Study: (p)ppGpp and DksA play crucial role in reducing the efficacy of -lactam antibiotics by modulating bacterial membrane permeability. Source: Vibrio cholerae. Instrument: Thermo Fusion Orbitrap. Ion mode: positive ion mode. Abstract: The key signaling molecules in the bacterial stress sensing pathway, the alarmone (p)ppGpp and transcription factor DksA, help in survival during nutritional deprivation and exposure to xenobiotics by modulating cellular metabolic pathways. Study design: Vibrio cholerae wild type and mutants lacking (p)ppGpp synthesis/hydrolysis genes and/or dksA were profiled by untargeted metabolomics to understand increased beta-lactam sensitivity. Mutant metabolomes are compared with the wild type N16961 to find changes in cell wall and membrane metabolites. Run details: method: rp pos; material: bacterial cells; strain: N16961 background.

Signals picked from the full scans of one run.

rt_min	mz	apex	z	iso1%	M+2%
4.80	181.9872	2.5e4	-	-	-
4.80	537.0992	2.0e4	2	53	-
4.80	316.1868	1.3e4	-	-	-
4.80	136.0758	7.1e3	-	-	-
4.80	243.1955	6.7e3	-	-	-
4.80	222.1489	6.7e3	-	-	-
4.80	115.0386	6.3e3	-	-	-
4.80	392.2877	5.7e3	-	-	-
4.80	241.1799	5.4e3	-	-	-
4.80	104.0707	4.7e3	-	-	-
4.83	148.9758	3.9e4	-	-	-
4.83	187.0714	3.2e4	-	-	-
4.83	400.1464	1.6e4	-	-	-
4.83	120.9809	1.4e4	-	-	-
4.83	280.9936	9.8e3	-	-	-
4.83	187.0965	7.3e3	-	-	-
4.83	394.3470	4.4e3	-	-	-
4.86	271.0327	2.7e4	-	-	-
4.86	278.1347	7.7e3	-	-	-
4.86	259.2268	6.7e3	-	-	-
4.86	317.0293	6.6e3	-	-	-
4.89	304.1868	2.6e4	-	-	-
4.89	183.1013	9.5e3	-	-	-
4.89	275.1238	9.1e3	-	-	-
4.89	282.2793	6.6e3	-	-	-
4.89	332.2797	5.8e3	-	-	-
4.89	297.1058	5.8e3	-	-	-
4.89	122.9296	5.3e3	-	-	-
4.89	165.1638	5.2e3	-	-	-
4.92	346.1973	4.3e4	-	-	-
4.92	274.1762	3.4e4	-	-	-
4.92	195.1228	3.3e4	-	-	-
4.92	72.0446	1.1e4	-	-	-
4.92	286.1762	1.1e4	-	-	-
4.92	281.0513	5.2e3	-	-	-
4.92	129.0660	4.7e3	-	-	-
4.95	233.0591	2.3e4	-	-	-
4.95	141.0910	1.4e4	-	-	-
4.95	123.0442	1.2e4	-	-	-
4.95	229.1184	6.5e3	-	-	-
4.95	103.9782	5.7e3	-	-	-
4.95	203.1067	5.3e3	-	-	-
4.95	189.1122	5.2e3	-	-	-
4.95	211.1329	5.1e3	-	-	-
4.95	173.1536	5.0e3	-	-	-
4.98	295.0901	1.1e4	-	-	-
4.98	290.1348	7.7e3	-	-	-
4.98	273.1082	7.7e3	-	-	-
4.98	173.0791	5.6e3	-	-	-
4.98	158.0812	5.5e3	-	-	-
4.98	270.2510	4.6e3	-	-	-
5.01	247.1289	4.0e4	-	-	-
5.01	521.3353	2.4e4	-	-	-
5.01	456.0462	2.3e4	2	48	-
5.01	128.0707	8.3e3	-	-	-
5.01	176.9845	8.0e3	-	-	-
5.01	100.0839	4.8e3	-	-	-
5.04	318.1660	3.8e4	-	-	-
5.04	165.1275	8.3e3	-	-	-
5.04	131.0704	8.0e3	-	-	-
5.04	256.1601	7.2e3	-	-	-
5.04	241.9540	6.0e3	-	-	-
5.04	133.9603	3.9e3	-	-	-
5.07	300.1918	3.4e4	-	-	-
5.07	333.1853	2.3e4	-	-	-
5.07	593.1578	1.0e4	-	-	-
5.07	164.9782	7.8e3	-	-	-
5.07	168.9803	5.1e3	-	-	-
5.10	185.0421	8.5e3	-	-	-
5.10	479.1433	6.4e3	-	-	-
5.10	145.0860	4.6e3	-	-	-
5.13	582.2612	9.8e3	-	-	-
5.13	243.2319	5.3e3	-	-	-
5.13	252.1887	5.0e3	-	-	-
5.13	100.0394	4.9e3	-	-	-
5.13	179.1058	4.2e3	-	-	-
5.15	401.7372	2.7e4	-	-	-
5.15	173.1173	1.3e4	-	-	-
5.15	158.1257	5.8e3	-	-	-
5.18	139.0754	2.3e4	-	-	-
5.18	111.0442	1.2e4	-	-	-
5.18	140.9525	5.8e3	-	-	-
5.18	394.3471	5.6e3	-	-	-
5.18	218.1833	5.0e3	-	-	-
5.18	191.1795	4.6e3	-	-	-
5.21	141.0910	1.5e4	-	-	-
5.21	315.1551	1.4e4	-	-	-
5.21	183.1014	1.0e4	-	-	-
5.21	227.1642	5.6e3	-	-	-
5.21	469.0992	5.3e3	-	-	-
5.21	199.0941	4.5e3	-	-	-
5.21	257.1360	4.3e3	-	-	-
5.24	433.2296	2.3e4	-	-	-
5.24	517.2619	1.6e4	-	-	-
5.24	205.0859	1.5e4	-	-	-
5.24	886.8701	9.8e3	-	-	-
5.24	131.9615	6.2e3	-	-	-
5.24	375.0952	5.9e3	-	-	-
5.24	520.1392	5.9e3	-	-	-
5.24	280.0968	4.7e3	-	-	-
5.24	278.1834	4.1e3	-	-	-
5.24	136.1203	3.9e3	-	-	-
5.27	728.2272	2.4e4	-	-	-
5.27	164.9801	7.1e3	-	-	-
5.27	226.1591	6.1e3	-	-	-
5.27	137.0296	5.1e3	-	-	-
5.27	85.0286	4.6e3	-	-	-
5.30	300.1918	3.1e4	-	-	-
5.30	377.2075	1.4e4	-	-	-
5.30	223.1330	5.1e3	-	-	-
5.33	169.0472	1.3e4	-	-	-
5.33	594.1583	5.8e3	-	-	-
5.33	112.0758	5.6e3	-	-	-
5.33	255.1955	4.2e3	-	-	-
5.36	345.0430	1.2e4	-	-	-
5.36	153.0523	8.7e3	-	-	-
5.36	398.1309	5.3e3	-	-	-
5.39	148.9758	3.6e4	-	-	-
5.39	332.2181	3.1e4	-	-	-
5.39	785.3306	2.3e4	2	68	-
5.39	167.1067	1.9e4	-	-	-
5.39	176.0740	1.7e4	-	-	-
5.39	203.0162	9.3e3	-	-	-
5.39	187.0965	7.6e3	-	-	-
5.39	152.0165	5.5e3	-	-	-
5.39	172.1414	5.1e3	-	-	-
5.39	211.1329	4.5e3	-	-	-
5.39	193.1223	4.3e3	-	-	-
5.42	141.0910	1.5e4	-	-	-
5.42	348.1595	1.2e4	-	-	-
5.42	183.1015	1.0e4	-	-	-
5.42	181.0836	9.2e3	-	-	-
5.42	173.0797	6.7e3	-	-	-
5.42	340.0877	6.1e3	-	-	-
5.42	165.1387	5.9e3	-	-	-
5.42	237.1851	5.6e3	-	-	-
5.42	163.1482	5.6e3	-	-	-
5.42	243.1956	5.5e3	-	-	-
5.45	143.9969	5.9e3	-	-	-
5.48	300.1377	3.4e4	-	-	-
5.48	294.1449	1.9e4	-	-	-
5.48	585.3748	1.8e4	-	-	-
5.48	185.0808	9.4e3	-	-	-
5.48	138.0548	7.2e3	-	-	-
5.48	253.2527	6.9e3	-	-	-
5.48	175.9852	6.0e3	-	-	-
5.48	306.2429	5.0e3	-	-	-
5.51	562.2720	3.2e4	-	-	-
5.51	750.2097	3.1e4	1	29	-
5.51	161.9814	1.3e4	-	-	-
5.51	383.5908	1.2e4	-	-	-
5.51	211.2057	5.5e3	-	-	-
5.51	133.9594	4.7e3	-	-	-
5.51	393.2977	4.3e3	-	-	-
5.54	261.1309	3.8e4	-	-	-
5.54	239.1489	3.6e4	-	-	-
5.54	227.1754	1.5e4	-	-	-
5.54	517.2618	9.6e3	-	-	-
5.54	173.0288	8.9e3	-	-	-
5.54	223.0966	5.3e3	-	-	-
5.54	103.0391	5.2e3	-	-	-
5.54	357.0670	4.6e3	-	-	-
5.54	201.1122	4.3e3	-	-	-
5.54	265.2163	4.1e3	-	-	-
5.57	922.3887	3.6e4	2	83	-
5.57	332.1817	1.4e4	-	-	-
5.57	135.0233	1.1e4	-	-	-
5.57	474.2924	9.5e3	-	-	-
5.57	229.2163	5.1e3	-	-	-
5.57	104.0707	4.7e3	-	-	-
5.60	350.5091	3.8e4	-	-	-
5.60	318.1661	2.2e4	-	-	-
5.60	348.1767	1.7e4	-	-	-
5.60	330.2024	1.3e4	-	-	-
5.60	183.1015	1.0e4	-	-	-
5.60	128.1071	5.7e3	-	-	-
5.60	273.2061	4.5e3	-	-	-
5.63	222.1489	7.7e3	-	-	-
5.63	248.9674	6.1e3	-	-	-
5.66	231.0435	3.6e4	-	-	-
5.66	281.1132	2.3e4	-	-	-
5.66	362.1923	1.9e4	-	-	-
5.66	253.0254	1.8e4	-	-	-
5.66	185.0807	1.4e4	-	-	-
5.66	478.1462	1.1e4	-	-	-
5.66	455.4073	7.7e3	-	-	-
5.66	125.1326	7.5e3	-	-	-
5.66	115.0389	6.4e3	-	-	-
5.66	390.1115	5.5e3	-	-	-
5.66	192.0325	5.2e3	-	-	-
5.69	196.0039	3.2e4	-	-	-
5.69	256.0928	1.2e4	-	-	-
5.69	241.9540	7.1e3	-	-	-
5.69	302.1445	4.9e3	-	-	-
5.72	295.1289	2.9e4	-	-	-
5.72	149.0809	6.7e3	-	-	-
5.72	139.0503	5.3e3	-	-	-
5.72	428.3817	5.3e3	-	-	-
5.72	139.1393	4.4e3	-	-	-
5.75	113.0598	2.0e4	-	-	-
5.75	171.0628	1.6e4	-	-	-
5.75	359.2107	5.7e3	-	-	-
5.75	243.2319	4.1e3	-	-	-
5.78	404.1268	1.2e4	-	-	-
5.78	187.0714	6.3e3	-	-	-
5.78	159.1129	4.6e3	-	-	-
5.81	316.2119	2.8e4	-	-	-
5.81	417.2346	2.5e4	-	-	-
5.81	378.1695	2.1e4	-	-	-
5.81	343.1984	9.0e3	-	-	-
5.81	225.1851	6.8e3	-	-	-
5.81	173.0796	5.6e3	-	-	-
5.81	117.1023	5.0e3	-	-	-
5.81	129.0660	4.6e3	-	-	-
5.84	300.1919	4.3e4	-	-	-
5.84	148.9758	3.1e4	-	-	-
5.84	434.7803	1.1e4	-	-	-
5.84	229.0683	9.9e3	-	-	-
5.84	168.0080	8.1e3	-	-	-
5.84	280.0968	6.1e3	-	-	-
5.84	237.1852	5.9e3	-	-	-
5.84	201.1122	5.3e3	-	-	-
5.84	313.2140	5.2e3	-	-	-
5.87	314.2075	3.0e4	-	-	-
5.87	350.6199	2.7e4	-	-	-
5.87	141.0910	1.5e4	-	-	-
5.87	460.2403	1.1e4	-	-	-
5.87	159.1380	7.9e3	-	-	-
5.87	137.0591	6.3e3	-	-	-
5.90	121.0077	3.5e4	-	-	-
5.90	474.2559	1.6e4	-	-	-
5.90	319.2844	1.4e4	-	-	-
5.90	217.1071	1.0e4	-	-	-
5.90	479.1433	7.9e3	-	-	-
5.90	129.0546	6.4e3	-	-	-
5.90	185.0058	5.3e3	-	-	-
5.90	134.9587	5.3e3	-	-	-
5.90	203.1067	4.0e3	-	-	-
5.93	130.1591	1.4e4	-	-	-
5.93	344.2068	1.0e4	-	-	-
5.93	286.1763	9.3e3	-	-	-
5.93	211.2057	9.1e3	-	-	-
5.93	358.1974	8.2e3	-	-	-
5.93	105.0398	7.5e3	-	-	-
5.93	165.1387	4.8e3	-	-	-
5.96	180.1019	1.6e4	-	-	-
5.96	112.1203	9.8e3	-	-	-
5.96	238.0789	7.8e3	-	-	-
5.96	520.1392	6.7e3	-	-	-
5.96	139.1393	4.4e3	-	-	-
5.99	198.9849	2.9e4	-	-	-
5.99	360.2130	1.1e4	-	-	-
5.99	193.0288	7.4e3	-	-	-
5.99	110.1047	6.5e3	-	-	-
5.99	305.2516	5.7e3	-	-	-
5.99	284.9286	5.5e3	-	-	-
5.99	235.1904	5.0e3	-	-	-
5.99	279.2725	4.6e3	-	-	-
5.99	173.1537	4.3e3	-	-	-
6.01	217.1799	3.1e4	-	-	-
6.01	165.0910	1.6e4	-	-	-
6.01	448.9109	1.3e4	-	-	-
6.01	243.1955	5.5e3	-	-	-
6.01	143.9969	5.2e3	-	-	-
6.01	195.0995	5.1e3	-	-	-
6.01	137.0594	5.0e3	-	-	-
6.01	133.9588	4.9e3	-	-	-
6.01	265.2163	4.9e3	-	-	-
6.01	163.0748	4.5e3	-	-	-
6.01	222.1125	4.3e3	-	-	-
6.04	808.1470	1.8e4	-	-	-
6.04	138.0550	1.4e4	-	-	-
6.04	330.2024	1.3e4	-	-	-
6.04	344.1817	9.6e3	-	-	-
6.04	144.1101	6.6e3	-	-	-
6.04	206.0668	4.6e3	-	-	-
6.04	123.0442	3.9e3	-	-	-
6.07	237.0793	3.6e4	-	-	-
6.07	300.2001	2.3e4	-	-	-
6.07	388.8358	1.4e4	-	-	-
6.07	405.1246	9.0e3	-	-	-
6.07	181.0711	8.2e3	-	-	-
6.07	356.0695	6.1e3	-	-	-
6.07	226.1591	5.3e3	-	-	-
6.07	316.1332	4.7e3	-	-	-
6.10	305.1571	3.6e4	-	-	-
6.10	283.1752	3.1e4	-	-	-
6.10	372.1060	1.6e4	-	-	-
6.10	255.1721	9.9e3	-	-	-
6.10	374.2286	8.8e3	-	-	-
6.10	129.0536	8.0e3	-	-	-
6.10	257.1360	5.4e3	-	-	-
6.10	82.9450	5.2e3	-	-	-
6.10	172.1414	5.1e3	-	-	-
6.10	102.0093	4.4e3	-	-	-
6.10	236.2090	4.1e3	-	-	-
6.13	448.5764	1.7e4	-	-	-
6.13	261.1445	1.5e4	-	-	-
6.13	149.9974	1.3e4	-	-	-
6.13	431.2502	6.3e3	-	-	-
6.13	168.9804	5.7e3	-	-	-
6.13	134.0380	4.6e3	-	-	-
6.13	70.9806	4.6e3	-	-	-
6.13	231.1591	4.3e3	-	-	-
6.13	197.1173	4.2e3	-	-	-
6.16	161.0122	1.4e4	-	-	-
6.16	163.0605	1.1e4	-	-	-
6.16	153.0071	4.3e3	-	-	-
6.16	174.0761	4.3e3	-	-	-
6.19	181.0288	2.7e4	-	-	-
6.19	235.2057	2.2e4	-	-	-
6.19	145.0860	5.9e3	-	-	-
6.19	243.2319	5.7e3	-	-	-
6.22	281.2476	7.8e3	-	-	-
6.22	227.2370	5.6e3	-	-	-
6.22	160.0969	5.1e3	-	-	-
6.25	373.0379	3.1e4	-	-	-
6.25	215.0890	1.9e4	-	-	-
6.25	368.0825	1.4e4	-	-	-
6.28	148.9758	3.4e4	-	-	-
6.28	153.0339	2.8e4	-	-	-
6.28	234.9462	5.3e3	-	-	-
6.31	417.2345	2.2e4	-	-	-
6.31	165.1386	7.5e3	-	-	-
6.31	469.0992	7.3e3	-	-	-
6.31	356.0695	5.6e3	-	-	-
6.31	252.1887	4.7e3	-	-	-
6.31	171.0645	4.3e3	-	-	-
6.34	165.0910	1.4e4	-	-	-
6.34	158.1257	4.9e3	-	-	-
6.34	235.1905	4.2e3	-	-	-
6.34	179.1044	4.2e3	-	-	-
6.37	447.2094	3.7e4	-	-	-
6.37	417.5493	2.1e4	-	-	-
6.37	429.2344	1.8e4	-	-	-
6.37	284.9286	6.9e3	-	-	-
6.37	81.0530	6.1e3	-	-	-
6.37	164.9782	5.4e3	-	-	-
6.37	128.1152	5.3e3	-	-	-
6.37	164.1363	5.1e3	-	-	-
6.37	255.2683	4.6e3	-	-	-
6.37	218.2196	3.9e3	-	-	-
6.40	263.1424	2.2e4	-	-	-
6.40	132.0656	1.1e4	-	-	-
6.40	365.2291	1.0e4	-	-	-
6.40	251.2370	5.0e3	-	-	-
6.40	194.1469	4.3e3	-	-	-
6.43	185.0809	1.8e4	-	-	-
6.43	209.1900	1.1e4	-	-	-
6.43	104.0707	6.6e3	-	-	-
6.43	243.1956	5.6e3	-	-	-
6.43	273.2061	5.3e3	-	-	-
6.43	299.0795	4.7e3	-	-	-
6.43	306.2429	4.1e3	-	-	-
6.46	139.0754	2.7e4	-	-	-
6.46	450.2167	2.5e4	-	-	-
6.46	129.0546	7.8e3	-	-	-
6.46	392.2878	6.0e3	-	-	-
6.46	161.0961	5.6e3	-	-	-
6.46	100.0839	4.7e3	-	-	-
6.46	173.1537	4.5e3	-	-	-
6.46	172.9770	4.3e3	-	-	-
6.49	359.2291	1.0e4	-	-	-
6.49	393.0833	9.4e3	-	-	-
6.49	150.0059	7.6e3	-	-	-
6.49	216.1288	5.5e3	-	-	-
6.49	159.1380	5.1e3	-	-	-
6.49	144.1020	4.3e3	-	-	-
6.52	273.0945	1.8e4	-	-	-
6.52	191.0679	8.4e3	-	-	-
6.52	158.0812	6.7e3	-	-	-
6.55	169.0859	1.8e4	-	-	-
6.55	137.0296	7.1e3	-	-	-
6.58	349.1834	3.8e4	-	-	-
6.58	120.0198	1.0e4	-	-	-
6.58	125.1326	4.0e3	-	-	-
6.61	360.2130	3.1e4	-	-	-
6.61	452.2300	2.1e4	-	-	-
6.61	114.0551	1.1e4	-	-	-
6.64	143.0703	2.3e4	-	-	-
6.64	345.2133	1.7e4	-	-	-
6.64	253.2164	1.1e4	-	-	-
6.64	299.1264	7.9e3	-	-	-
6.64	195.1228	7.1e3	-	-	-
6.64	393.2977	5.4e3	-	-	-
6.64	165.1387	4.8e3	-	-	-
6.64	169.0472	4.8e3	-	-	-
6.64	305.2518	4.5e3	-	-	-
6.64	218.1832	4.1e3	-	-	-
6.66	334.1761	3.4e4	-	-	-
6.69	157.0859	1.2e4	-	-	-
6.69	237.1823	8.2e3	-	-	-
6.69	226.1591	6.5e3	-	-	-
6.69	183.0628	5.9e3	-	-	-
6.72	414.8970	4.4e4	3	67	-
6.72	332.2180	4.3e4	-	-	-
6.72	141.0910	1.8e4	-	-	-
6.72	288.1919	1.0e4	-	-	-
6.72	151.9746	6.2e3	-	-	-
6.72	223.0951	5.1e3	-	-	-
